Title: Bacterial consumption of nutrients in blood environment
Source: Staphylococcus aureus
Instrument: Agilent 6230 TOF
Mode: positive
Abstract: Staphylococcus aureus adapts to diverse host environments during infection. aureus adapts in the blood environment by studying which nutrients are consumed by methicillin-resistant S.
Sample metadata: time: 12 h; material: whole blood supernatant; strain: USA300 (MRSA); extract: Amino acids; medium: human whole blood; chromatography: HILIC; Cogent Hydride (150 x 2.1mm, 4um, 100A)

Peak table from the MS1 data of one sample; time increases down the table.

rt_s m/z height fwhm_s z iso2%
62 524.429 3.2e4 8 - -
62 468.381 3.1e4 10 - -
62 501.367 2.9e4 4 - -
62 477.362 2.8e4 7 - -
62 466.365 2.7e4 9 - -
62 439.357 2.7e4 7 - -
62 587.438 2.6e4 9 - -
62 482.389 2.5e4 9 - -
62 508.389 2.3e4 4 - -
62 511.398 2.3e4 6 - -
62 453.369 2.2e4 8 - -
62 484.394 2.1e4 7 - -
62 483.375 2.1e4 7 - -
62 223.169 2.1e4 6 - -
62 239.233 2.1e4 6 - -
62 225.218 2.0e4 7 - -
62 258.212 2.0e4 10 - -
62 649.458 1.7e4 8 - -
62 257.214 1.6e4 9 - -
62 452.374 1.6e4 4 - -
62 298.259 1.5e4 7 - -
62 502.382 1.5e4 8 - -
62 478.351 1.4e4 6 - -
62 665.456 1.4e4 8 - -
62 325.313 1.3e4 10 - -
62 514.378 1.3e4 7 - -
62 499.372 1.2e4 4 - -
63 599.481 3.9e4 10 - -
63 580.491 3.5e4 8 - -
63 354.337 2.8e4 10 - -
63 994.739 2.1e4 4 - -
63 284.292 2.0e4 9 - -
63 603.471 1.8e4 12 - -
63 516.368 1.7e4 7 - -
63 322.271 1.4e4 5 - -
64 405.263 3.5e4 7 - -
64 324.292 3.2e4 11 - -
64 380.205 3.2e4 10 - -
64 819.520 3.2e4 10 - -
64 528.416 2.7e4 10 - -
64 164.095 2.3e4 5 - -
64 71.085 2.2e4 10 - -
64 337.326 1.4e4 6 - -
65 341.294 3.6e4 4 - -
65 289.254 3.0e4 8 - -
65 287.234 2.5e4 8 - -
65 333.297 1.9e4 12 - -
65 602.477 1.8e4 10 - -
66 325.219 3.6e4 11 - -
66 311.224 2.6e4 6 - -
66 169.087 2.5e4 10 - -
66 726.463 1.7e4 6 - -
66 223.201 1.6e4 9 - -
67 217.184 4.1e4 10 - -
67 463.241 3.8e4 6 - -
67 216.193 3.7e4 10 - -
67 768.539 3.6e4 5 - -
67 310.313 2.4e4 9 - -
67 213.152 2.1e4 16 - -
67 261.239 2.1e4 6 - -
67 728.481 2.1e4 5 - -
67 444.334 2.0e4 7 - -
67 169.157 2.0e4 6 - -
67 211.203 1.9e4 6 - -
67 213.187 1.6e4 4 - -
68 349.265 3.7e4 8 - -
68 617.333 3.4e4 8 - -
68 350.322 3.3e4 5 - -
68 230.179 2.9e4 7 - -
68 244.195 2.8e4 7 - -
68 348.282 2.4e4 5 - -
68 125.096 2.1e4 8 - -
68 98.095 2.0e4 20 - -
68 155.108 1.8e4 8 - -
68 169.120 1.8e4 7 - -
69 410.184 4.1e4 5 - -
69 326.310 3.6e4 9 - -
69 328.296 3.1e4 7 - -
69 507.231 2.3e4 11 - -
69 204.125 2.2e4 8 - -
69 141.091 1.9e4 7 - -
69 141.128 1.8e4 9 - -
70 517.348 3.8e4 4 - -
70 615.317 3.4e4 8 1 -
70 452.192 3.1e4 9 - -
70 655.253 3.1e4 5 - -
70 322.083 2.7e4 6 - -
70 340.132 2.6e4 8 - -
70 480.221 2.5e4 5 - -
70 349.168 2.3e4 12 - -
70 266.234 2.3e4 8 - -
70 358.280 2.0e4 4 - -
70 481.239 1.7e4 7 - -
70 344.069 1.7e4 7 - -
70 380.339 1.6e4 17 - -
71 406.208 3.3e4 9 - -
71 293.176 2.1e4 6 - -
71 466.116 1.9e4 10 - -
71 641.238 1.9e4 4 - -
71 474.112 1.9e4 12 - -
